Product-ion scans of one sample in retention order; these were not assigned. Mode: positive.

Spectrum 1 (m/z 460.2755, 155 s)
m/e|Relative intensity
101.0683|243
122.0711|858
123.0781|286
129.1020|467
136.0761|296
139.0968|220
144.0795|218
148.0771|228
157.1320|490
159.1118|1000
160.1179|235
161.1139|226
182.0805|533
185.1294|282
187.1065|667
188.0699|230
190.0540|286
201.1178|270
210.0837|278
215.1377|323
221.1327|218
259.1119|323
262.0699|288
273.1246|517
277.1119|222
283.0448|228
417.1284|226
442.1460|251

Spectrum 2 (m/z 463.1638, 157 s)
m/e|Relative intensity
115.0197|149
122.0705|1000
123.0784|379
129.0982|193
136.0737|133
139.0413|136
139.0935|118
159.1114|444
162.0581|122
164.0705|140
187.1058|262
195.0685|124
206.1285|140
215.1386|188
220.0954|130
222.1425|147
231.0994|140
243.1422|134
244.1207|127
253.1073|122
267.0958|141
279.0681|133
280.0849|155
300.1886|140
314.1066|134
428.1038|144
445.1517|127
463.1617|891

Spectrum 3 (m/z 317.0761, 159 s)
m/e|Relative intensity
108.0432|271
110.0723|68
120.0820|65
129.1024|147
136.0382|509
136.0761|130
137.0426|83
146.0235|238
164.0340|82
173.1271|67
195.0555|177
195.0921|66
203.0809|52
223.0508|105
235.0490|286
236.0549|73
251.0445|202
252.0479|67
253.0572|59
279.0388|1000
280.0420|287
281.0540|656
282.0620|152
297.0499|301
298.0505|86
299.0657|588
300.0639|110
317.0755|60

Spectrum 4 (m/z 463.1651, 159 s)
m/e|Relative intensity
106.9474|101
115.0214|211
122.0705|1000
123.0785|268
128.0717|112
129.1015|138
136.0772|100
137.0802|99
139.0987|148
148.0847|106
150.0583|103
157.1326|237
159.1119|472
160.1129|100
169.0613|109
169.1063|108
185.1346|202
187.1083|218
217.1182|113
219.1212|110
221.1335|102
249.1317|169
297.0798|133
303.1271|107
323.1416|114
334.0925|109
346.2262|142
463.1642|792

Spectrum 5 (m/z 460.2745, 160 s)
m/e|Relative intensity
110.0702|138
114.0919|139
120.0817|204
122.0712|504
123.0779|262
136.0771|309
154.0511|126
157.1037|162
159.1121|1000
161.0908|194
167.0822|123
178.0524|124
185.1282|247
185.1649|187
187.1071|933
191.1269|181
197.1105|145
218.0420|143
246.0684|155
254.1106|151
260.0952|161
262.0708|123
300.1875|361
304.1134|155
327.1740|130
344.1885|127
371.2263|123
458.1978|144

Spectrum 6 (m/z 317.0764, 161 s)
m/e|Relative intensity
108.0439|162
118.0302|56
129.1028|79
136.0386|501
136.0744|206
137.0401|75
146.0222|210
164.0709|49
170.0553|51
179.0592|87
195.0911|82
198.0949|57
207.0514|78
223.0476|61
235.0497|226
236.0581|50
251.0466|111
252.0476|96
279.0402|760
280.0418|144
281.0539|1000
282.0580|171
297.0495|271
298.0551|130
299.0650|598
299.1001|83
300.0690|139
317.0772|67

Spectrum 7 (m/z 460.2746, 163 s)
m/e|Relative intensity
120.0799|170
122.0711|1000
123.0770|270
136.0762|216
139.0946|163
157.1323|329
158.0943|135
159.1127|899
160.1135|222
161.0892|338
174.1020|118
182.0800|169
185.1296|256
185.1642|164
187.1062|955
215.1396|139
217.1205|146
219.1254|207
226.1252|140
231.1177|122
240.1310|151
243.1133|134
245.0878|154
273.1242|150
274.1768|205
300.1925|186
316.1134|130
423.0869|122

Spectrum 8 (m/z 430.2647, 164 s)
m/e|Relative intensity
129.1010|178
136.0740|226
138.0534|173
143.1163|1000
155.0780|139
157.0990|175
159.0742|135
164.0775|148
166.0484|218
171.1117|787
180.0657|184
186.0904|154
186.1230|160
187.1050|153
203.1391|215
215.1425|223
217.1448|135
228.1339|313
231.1135|166
234.0766|178
235.0898|149
243.0738|143
260.0553|297
260.1584|155
261.0863|141
273.1214|141
395.0864|142
415.1450|129

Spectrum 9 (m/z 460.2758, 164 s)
m/e|Relative intensity
120.0814|198
122.0705|1000
123.0786|326
136.0364|130
136.0771|161
139.1004|204
155.0773|131
157.1330|303
159.1116|424
161.0880|241
167.0869|191
168.1163|126
185.1290|170
187.1090|476
207.1082|124
213.1180|148
213.1608|174
215.1366|179
221.1414|127
229.1101|222
230.0770|133
243.1380|130
247.1476|125
273.1212|166
284.1245|204
314.1067|126
441.0886|140
442.1623|134

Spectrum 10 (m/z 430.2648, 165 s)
m/e|Relative intensity
110.0692|241
129.1015|263
130.0864|184
138.0551|342
143.1171|1000
144.1179|213
157.1331|182
169.0931|186
171.1119|671
182.0950|235
186.0524|179
186.1232|371
187.1083|191
190.0493|173
201.1243|182
214.0514|195
215.1366|204
228.1348|333
229.1379|179
243.0770|262
246.1162|176
257.0891|204
260.0543|229
273.1238|386
278.0675|286
393.0760|192
413.1026|181
414.1506|235

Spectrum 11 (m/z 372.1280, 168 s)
m/e|Relative intensity
119.0839|394
129.1040|269
132.0435|305
134.0588|456
146.0221|418
146.0597|251
148.0374|632
158.1173|721
160.0391|1000
164.0335|364
176.0312|503
178.0491|463
192.0649|256
202.0454|365
214.0516|347
218.0427|408
230.0421|232
232.0604|366
236.0568|449
238.0274|224
242.0416|283
250.0718|346
254.1026|273
258.0789|295
295.1163|227
337.0845|514
353.1144|241
355.0901|335

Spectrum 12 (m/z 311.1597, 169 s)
m/e|Relative intensity
109.0746|77
112.0387|139
120.0800|86
129.1022|188
136.0392|104
136.0768|100
146.0226|77
148.0396|125
149.0717|114
151.0336|100
165.0478|211
171.0704|79
174.0513|82
179.0904|79
180.0606|82
193.0958|262
209.1258|361
211.0535|377
211.1074|562
212.0548|119
212.0927|79
214.0858|77
247.1319|82
293.1486|188
294.0808|85
294.1462|86
309.1791|319
311.1603|1000

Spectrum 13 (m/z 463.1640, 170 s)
m/e|Relative intensity
111.0424|55
115.0208|202
122.0706|1000
123.0782|481
129.1006|66
137.0807|95
138.0874|68
139.0968|246
150.0641|60
157.1310|63
165.0551|81
167.0195|72
167.0913|98
187.1421|74
188.0686|60
191.1269|91
204.1090|56
215.1393|63
219.1203|111
235.1176|74
237.0545|52
279.0696|70
297.0777|98
433.1464|56
443.0971|54
445.1661|48
460.2380|50
463.1638|676

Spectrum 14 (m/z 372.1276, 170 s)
m/e|Relative intensity
129.1004|348
136.0371|218
146.0232|436
148.0403|424
158.1165|591
159.1217|193
160.0377|1000
162.0539|203
164.0324|312
166.0489|377
176.0340|399
178.0501|733
192.0636|214
194.0414|276
202.0484|205
214.0482|340
218.0447|358
230.0447|224
232.0600|502
236.0537|446
242.0426|248
250.0708|207
258.0757|294
260.0520|222
336.1032|243
337.0828|385
354.1136|235
355.0912|238

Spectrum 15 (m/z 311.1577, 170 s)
m/e|Relative intensity
101.0590|110
110.0725|121
111.0527|142
112.0400|182
129.1010|264
136.0744|195
146.0248|114
147.0927|406
148.0406|201
159.0455|133
165.0462|339
166.0491|142
175.0827|152
184.0755|129
193.0961|452
194.0985|151
209.1280|361
210.1251|160
211.0543|374
211.1064|597
211.1405|191
221.1351|119
262.0692|116
293.1495|225
295.0701|127
309.1800|385
309.2236|119
311.1600|1000

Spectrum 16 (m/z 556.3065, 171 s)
m/e|Relative intensity
129.1021|285
130.0511|211
136.0762|259
144.0890|170
155.1193|211
166.0792|204
171.1085|278
179.0884|206
183.1137|373
183.1455|248
185.0902|262
199.1760|354
200.1375|872
201.1226|190
213.0874|235
217.1155|397
228.1290|621
229.1216|170
230.1102|1000
231.1143|463
267.1324|174
296.1236|187
329.1787|328
414.1696|188
428.2665|220
439.1911|188
483.2378|170
536.1823|174

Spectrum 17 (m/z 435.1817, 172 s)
m/e|Relative intensity
120.0798|243
127.0366|285
129.1008|260
136.0742|296
148.0379|281
156.0751|350
166.0481|249
167.0827|231
170.0912|308
171.1161|229
173.1272|294
189.0731|258
190.0481|285
195.0743|407
199.0765|231
208.0579|281
220.0707|245
227.1036|229
228.0678|258
231.1120|245
234.0794|235
247.0907|233
279.1296|252
302.1187|281
320.1593|233
418.1635|469
433.1924|231
435.1841|1000

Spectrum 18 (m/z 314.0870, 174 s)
m/e|Relative intensity
108.0431|66
110.0695|26
120.0432|155
129.1031|34
135.0306|52
136.0385|211
136.0735|33
146.0227|120
146.0605|26
148.0391|1000
149.0426|113
151.0922|27
153.0427|22
160.0370|22
164.0325|49
166.0492|432
167.0520|52
180.0640|52
208.0968|23
236.0541|29
262.0681|26
279.0408|60
281.0550|260
296.0738|38
297.0472|42
299.0653|227
299.1391|25
312.1600|70

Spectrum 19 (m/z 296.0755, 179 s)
m/e|Relative intensity
94.0637|39
101.0592|47
102.0581|34
106.0662|40
120.0807|40
129.1021|40
134.0656|42
136.0745|55
138.0914|43
147.0697|55
148.0369|47
148.0724|35
160.0384|68
166.1315|36
179.1203|39
180.1019|1000
181.1049|125
195.1103|56
197.1272|36
200.0698|35
209.1289|41
235.1409|36
249.0640|57
249.1580|37
262.0801|39
263.1453|41
278.0968|57
279.0751|49

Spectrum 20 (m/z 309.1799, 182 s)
m/e|Relative intensity
101.0591|150
109.0749|119
120.0796|76
121.0769|53
123.0513|62
129.1030|77
132.0770|59
135.0900|71
146.0619|72
147.0900|148
162.0892|59
163.1225|48
164.0680|50
165.0740|49
191.1173|131
193.0971|206
209.1289|1000
210.1312|113
211.1068|195
211.1427|61
218.0803|68
231.0661|48
236.0721|49
251.0916|48
262.1013|61
290.1017|73
293.1547|70
309.1792|885

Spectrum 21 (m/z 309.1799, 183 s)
m/e|Relative intensity
109.0729|183
110.0610|81
112.0379|100
129.1041|92
136.0392|124
137.0781|100
139.0396|76
144.1039|76
146.0217|76
146.0591|76
147.0924|240
153.0382|109
167.0078|84
175.0324|153
175.1175|118
193.0973|308
204.0307|107
209.1277|966
210.1308|167
211.1043|191
220.1346|88
221.1009|86
248.0224|73
251.0918|94
275.0937|74
293.1480|81
307.1649|96
309.1797|1000

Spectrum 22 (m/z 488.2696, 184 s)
m/e|Relative intensity
102.0552|508
120.0789|685
129.1027|447
143.1165|821
146.0624|428
160.0329|415
167.0807|468
171.1098|818
178.0492|393
178.0704|650
186.0882|422
187.1061|463
197.1258|396
201.0863|583
213.0842|430
215.1376|1000
226.1171|390
229.1161|754
231.0987|489
243.1340|420
254.1493|663
258.1073|615
259.0888|695
261.0851|406
280.1182|447
329.1742|521
450.1078|484
486.2166|476

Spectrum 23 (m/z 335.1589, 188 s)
m/e|Relative intensity
116.0728|64
120.0805|191
129.1024|122
131.0255|69
135.0558|180
136.0732|87
156.0986|63
160.0795|93
161.0654|75
163.0869|63
166.0861|94
170.0618|63
176.0729|62
183.1522|71
186.0515|61
186.1090|82
201.1257|72
206.0884|86
213.0823|61
215.0701|68
235.1072|1000
236.1079|89
237.1242|71
240.0472|88
254.0929|61
318.0936|68
333.1815|81
335.1581|983

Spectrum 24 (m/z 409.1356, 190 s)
m/e|Relative intensity
120.0804|46
129.1008|45
132.0639|29
132.0841|27
136.0765|74
153.0433|29
187.0482|53
213.0783|33
227.0910|28
229.1071|40
244.0865|31
255.0873|47
257.1039|71
268.1023|29
273.0996|43
273.1213|57
301.0927|579
301.1365|37
302.0951|75
319.1030|164
373.1083|30
375.0594|99
391.1241|1000
391.1935|29
392.1257|166
393.0692|50
393.1284|37
409.1338|385

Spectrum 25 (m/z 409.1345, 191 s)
m/e|Relative intensity
129.1005|66
136.0739|54
187.0507|27
229.1095|44
255.0849|26
257.1037|51
260.0514|29
268.1100|23
273.1201|54
277.1174|29
297.0962|25
301.0922|487
302.0977|121
311.1115|25
319.1049|91
329.1239|31
347.1362|38
373.1216|24
375.0612|65
390.1096|24
390.1295|25
391.1241|1000
392.1266|188
393.0733|74
393.1274|45
407.1893|30
407.2198|23
409.1329|342

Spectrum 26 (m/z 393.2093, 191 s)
m/e|Relative intensity
110.0745|61
120.0799|168
129.1017|193
136.0754|112
152.0695|63
154.0906|56
166.0824|64
175.0803|59
181.1058|68
185.1629|81
192.0644|62
197.1274|56
214.0538|55
223.1144|55
224.1035|55
228.1370|68
231.1157|57
243.1037|57
244.0759|60
246.0773|58
258.0763|55
277.1322|75
301.1097|62
373.1354|103
374.1467|65
391.1576|67
391.1859|54
393.2094|1000

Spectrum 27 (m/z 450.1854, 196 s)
m/e|Relative intensity
120.0792|313
127.0872|85
136.0395|111
136.0746|134
156.0774|87
164.0369|83
166.0500|147
178.0495|78
180.0642|206
183.1098|84
187.0711|84
210.0757|172
213.0769|81
219.1134|81
235.1066|119
240.0857|155
250.0719|83
268.0813|119
296.1330|80
298.0894|118
324.1327|130
342.1446|174
360.1540|183
414.1649|153
415.0891|102
432.1748|1000
433.1761|310
450.1856|651

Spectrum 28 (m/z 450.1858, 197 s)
m/e|Relative intensity
110.0695|73
120.0798|273
129.1023|72
136.0361|86
136.0756|73
153.0412|87
154.0507|75
162.0521|92
180.0660|150
190.0507|88
192.0996|75
208.0575|63
210.0737|79
215.1345|62
240.0832|97
250.0676|89
260.1256|73
268.0843|125
316.1125|72
324.1308|129
342.1446|297
360.1541|152
361.1584|67
414.1636|113
415.0891|65
432.1751|1000
433.1784|440
450.1861|567

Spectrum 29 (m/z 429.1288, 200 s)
m/e|Relative intensity
112.0845|103
120.0801|106
136.0395|101
136.0765|193
141.0627|100
143.1196|105
147.0644|124
154.0495|115
160.0411|152
164.0348|157
165.0533|140
166.0504|105
175.1185|102
180.0671|112
186.0867|125
192.0659|103
229.1333|130
238.0880|121
255.1068|119
276.1043|101
303.1826|99
393.1063|721
394.1081|274
395.0905|135
411.1170|1000
412.1199|234
427.1603|131
429.1310|303

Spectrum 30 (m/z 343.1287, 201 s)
m/e|Relative intensity
128.0685|153
129.1025|218
142.1191|194
143.1199|153
146.0237|175
148.0394|210
155.0874|172
162.0544|166
166.0467|181
169.0720|241
171.0521|271
184.0926|147
186.0924|193
187.1118|152
187.1430|275
197.0707|218
199.1799|246
225.0663|1000
226.0682|168
238.0159|209
243.0727|193
265.0793|150
297.1142|177
323.0672|203
325.1172|328
327.1362|211
341.1571|232
343.1284|232

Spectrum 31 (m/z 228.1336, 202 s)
m/e|Relative intensity
127.0549|46
145.0626|23
153.0578|45
154.0648|514
155.0651|79
156.0657|23
179.0601|32
180.0667|55
181.0758|1000
182.0786|177
199.0856|532
200.0896|102
209.0694|49

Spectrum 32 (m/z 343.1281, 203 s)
m/e|Relative intensity
101.0626|102
110.0687|99
116.0717|133
120.0816|160
129.1030|203
148.0406|293
160.0409|129
165.0651|151
166.0481|205
167.0520|101
171.0545|178
187.1446|117
197.0700|184
199.1813|187
201.1167|106
219.0702|136
225.0642|1000
226.0681|201
235.1240|124
269.1238|118
305.0553|207
313.0820|214
324.0849|102
325.1149|470
326.1269|192
327.0961|105
327.1355|109
328.1259|228

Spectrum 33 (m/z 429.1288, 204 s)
m/e|Relative intensity
110.0709|50
120.0797|109
129.1029|81
132.1014|50
133.0860|54
136.0371|146
136.0747|80
141.1006|56
148.0598|63
180.0663|64
187.1415|75
188.0703|50
201.1229|63
215.1377|162
220.0549|51
227.1156|65
229.1340|97
260.0552|77
376.1039|53
393.1068|1000
394.1062|175
409.0929|60
410.1489|59
411.1175|759
412.1208|186
413.1009|50
427.1757|49
429.1292|289

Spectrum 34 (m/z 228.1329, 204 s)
m/e|Relative intensity
90.9959|22
100.0803|21
106.0678|32
119.9938|22
120.0809|28
126.0483|26
127.0542|66
129.0471|25
130.0615|56
136.0869|21
146.0243|28
147.0420|22
153.0561|33
154.0652|544
155.0639|85
161.1972|21
170.0216|24
177.1049|35
179.0601|73
180.0645|48
181.0753|1000
182.0789|191
199.0866|622
200.0887|89
201.0909|40
209.0699|42
210.0581|23
212.0565|24

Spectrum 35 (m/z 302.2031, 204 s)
m/e|Relative intensity
110.0699|103
112.0756|132
120.0799|147
129.0679|73
129.0995|116
135.0310|98
143.1160|1000
144.1195|87
145.1216|84
148.0369|104
152.0656|76
166.0495|88
166.1201|81
171.1116|77
172.0754|111
178.0470|118
197.1149|94
212.0696|85
214.0497|75
224.1232|79
228.1160|74
253.1220|82
256.0841|73
283.0322|82
283.0737|78
284.1863|74
285.0864|116
287.0783|148

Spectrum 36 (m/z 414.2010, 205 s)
m/e|Relative intensity
110.0697|45
124.0749|91
129.1019|75
138.0907|548
139.0933|64
168.0637|109
200.0706|135
221.1002|48
227.1138|42
229.1535|68
239.1168|73
255.1125|299
256.1126|60
257.0909|71
260.0900|390
261.0927|54
261.1239|56
273.1229|1000
274.1248|199
275.1028|55
277.1177|153
278.1219|49
376.0641|61
377.0742|78
379.0927|51
394.0796|46
395.0863|47
414.1996|51

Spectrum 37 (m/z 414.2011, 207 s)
m/e|Relative intensity
108.0441|29
120.0787|37
124.0743|58
136.0729|29
138.0909|495
139.0927|69
168.0648|96
190.0827|28
200.0696|144
214.0868|29
227.1175|32
229.1529|39
232.0996|29
255.1124|269
256.1110|52
257.0936|34
259.1102|37
260.0909|369
261.0948|75
273.1228|1000
274.1259|204
275.1039|61
277.1172|281
278.1189|44
376.0617|46
377.0752|51
395.0821|35
414.1983|41

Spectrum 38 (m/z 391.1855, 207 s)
m/e|Relative intensity
110.0718|99
120.0800|132
129.1011|195
130.1066|69
136.0752|230
154.0436|73
157.0754|78
159.1124|69
160.0394|91
160.0775|93
166.0846|114
173.0702|76
175.0930|65
180.0982|69
199.1110|69
218.0802|155
219.0802|75
226.1525|72
228.1053|62
241.1243|63
245.1281|110
255.1128|64
273.1212|720
274.1261|71
291.1342|175
354.1395|76
372.1526|62
391.1843|1000

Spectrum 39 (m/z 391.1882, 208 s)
m/e|Relative intensity
110.0688|163
116.0676|123
120.0793|190
129.1031|204
136.0750|633
146.0590|108
148.0384|168
156.0783|116
159.0909|172
159.1147|125
166.0493|170
166.0845|125
171.1123|108
173.0702|181
188.0736|141
195.1107|112
198.0890|101
218.0792|222
220.0935|119
227.1214|99
232.1451|98
253.0969|103
254.1026|108
273.1243|617
291.1360|133
342.1386|105
372.1534|117
391.1857|1000

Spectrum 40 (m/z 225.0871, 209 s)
m/e|Relative intensity
93.0707|153
105.0684|129
107.0840|143
115.0623|108
117.0707|134
119.0828|134
121.1005|713
129.0693|156
130.0760|105
131.0868|183
133.0080|129
135.1153|448
145.1003|200
146.0254|126
146.0595|112
148.0361|139
149.0984|381
154.0660|727
155.0651|160
160.0510|154
163.1116|437
164.0754|116
177.0205|140
180.1065|137
181.0742|1000
182.0821|127
191.1054|119
199.0855|490

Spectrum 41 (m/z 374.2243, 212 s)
m/e|Relative intensity
102.0543|135
109.0750|123
110.0726|190
116.0700|116
120.0812|166
129.1013|336
137.0695|307
137.1053|97
146.0622|112
152.1116|101
155.0814|396
156.0793|89
163.0736|129
167.0911|93
170.1160|224
194.1396|154
196.1423|89
197.1272|604
212.1225|109
215.1382|1000
243.1358|153
245.1844|125
268.1637|375
309.0504|111
312.2054|101
356.1995|100
357.1292|106
372.1521|99

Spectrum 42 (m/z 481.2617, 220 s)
m/e|Relative intensity
120.0801|123
129.1019|49
136.0399|70
136.0748|73
148.0381|134
155.0850|30
161.0582|31
166.0493|46
185.1319|37
187.0925|34
202.0409|33
223.0997|34
223.1399|39
241.0773|31
249.1242|30
268.0416|38
272.0955|35
284.1011|32
295.0990|36
301.1266|34
318.1426|31
319.1291|49
329.1415|40
422.1717|37
444.1607|33
463.1591|32
464.2096|44
481.2617|1000

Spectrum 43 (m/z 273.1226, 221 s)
m/e|Relative intensity
108.0473|107
110.0683|85
139.0855|80
144.0844|83
146.0627|99
159.0517|87
159.1208|98
172.0746|118
174.0977|120
176.0697|100
184.0741|94
186.0546|85
200.0671|84
212.0704|298
213.0631|107
214.0767|106
215.0772|115
225.9332|81
227.0924|124
228.0657|109
229.0968|1000
230.0999|193
237.1187|102
238.0518|83
247.1126|111
254.1126|113
257.0486|121
257.0902|354

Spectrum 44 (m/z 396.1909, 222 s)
m/e|Relative intensity
110.0679|279
120.0801|645
129.0995|491
136.0389|311
136.0749|448
146.0642|422
152.0685|303
154.0513|467
155.1155|319
167.0924|275
172.0759|337
188.0693|368
201.0809|273
227.0545|325
228.0854|281
232.1004|315
235.1453|277
244.0655|436
244.1297|344
248.1208|267
278.0954|285
306.0379|273
359.0643|372
361.0823|778
363.0954|1000
379.0887|461
380.1060|329
381.1078|604

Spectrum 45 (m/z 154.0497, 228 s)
m/e|Relative intensity
68.0478|68
103.0530|81
107.0481|78
108.0065|89
108.0450|1000
109.0462|110
110.0593|101
111.0185|71
116.0506|89
117.9232|51
124.9918|63
132.0741|61
134.0621|77
136.0382|567
137.0390|104
139.0092|79
139.0842|63
147.0555|78
154.0466|64

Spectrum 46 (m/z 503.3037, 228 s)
m/e|Relative intensity
120.0812|343
128.0719|240
129.1002|401
132.1019|410
133.0850|412
136.0745|1000
137.0801|377
154.0499|305
156.0737|292
157.1345|319
159.0896|252
173.1271|610
177.1147|283
180.1006|430
185.0938|256
185.1613|240
186.0852|287
187.1077|258
197.1285|552
201.1275|250
202.1237|276
229.1545|374
231.0956|289
242.1433|280
243.1290|283
244.1003|260
452.0818|278
487.1315|247

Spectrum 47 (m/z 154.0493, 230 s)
m/e|Relative intensity
59.9837|47
73.9181|100
92.0493|155
102.0425|91
108.0439|1000
109.0444|146
109.8759|43
116.0485|59
120.0786|91
131.0868|59
133.0537|68
136.0394|494
137.0429|56
138.0733|87
139.0303|72
147.0917|51
151.0060|64
154.0526|71

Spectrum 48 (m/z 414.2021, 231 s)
m/e|Relative intensity
124.0745|21
138.0913|151
168.0647|53
200.0695|42
227.1169|35
255.1124|232
256.1118|39
260.0910|120
273.1232|1000
274.1232|161
275.1037|21
277.1186|58

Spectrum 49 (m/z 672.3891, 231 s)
m/e|Relative intensity
132.1019|240
141.0692|238
159.0759|279
187.0701|514
197.1235|395
199.1800|863
200.1369|205
214.1533|419
227.1737|337
242.1474|1000
243.1347|857
260.1593|825
273.1198|334
284.1978|462
300.1547|368
315.1286|497
316.1275|205
385.2457|212
413.2430|307
416.2142|221
428.2121|508
429.2077|262
430.2711|231
445.2339|321
559.3102|222
669.2842|211
670.2907|249
672.3985|384

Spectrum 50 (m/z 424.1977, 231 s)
m/e|Relative intensity
110.0690|201
120.0820|308
128.0690|209
130.0609|235
136.0744|264
145.0998|197
146.0618|371
154.0500|181
173.1296|220
182.0802|266
190.0477|219
195.0745|293
204.1227|181
215.1370|220
229.0988|215
255.1100|332
273.1224|1000
301.1258|230
331.1650|200
388.0568|273
389.0759|302
391.0910|332
391.1306|230
396.2208|181
409.1034|236
422.1727|215
422.1890|188
424.1963|840

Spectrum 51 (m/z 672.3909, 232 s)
m/e|Relative intensity
159.0777|216
187.0709|432
187.1074|197
197.1279|342
199.1807|1000
200.1832|210
214.1551|209
215.1370|206
225.1243|183
227.1773|425
229.1572|218
240.0982|186
242.1476|817
243.1341|917
258.1042|236
260.1584|625
273.1231|388
274.1224|196
284.1984|360
315.1274|813
356.2203|183
413.2470|308
416.2155|370
428.2151|209
445.2259|200
446.2218|188
513.3011|210
672.3917|228

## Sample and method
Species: Homo sapiens
Acquired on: maXis
Study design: MS/MS data were collected from human stool samples in a time course study.
Material: stool
Method: maXis instrument, MS/MS
Dataset: Human Stool Study from Human Stool
Keywords: Human, Time Course, Stool
Repository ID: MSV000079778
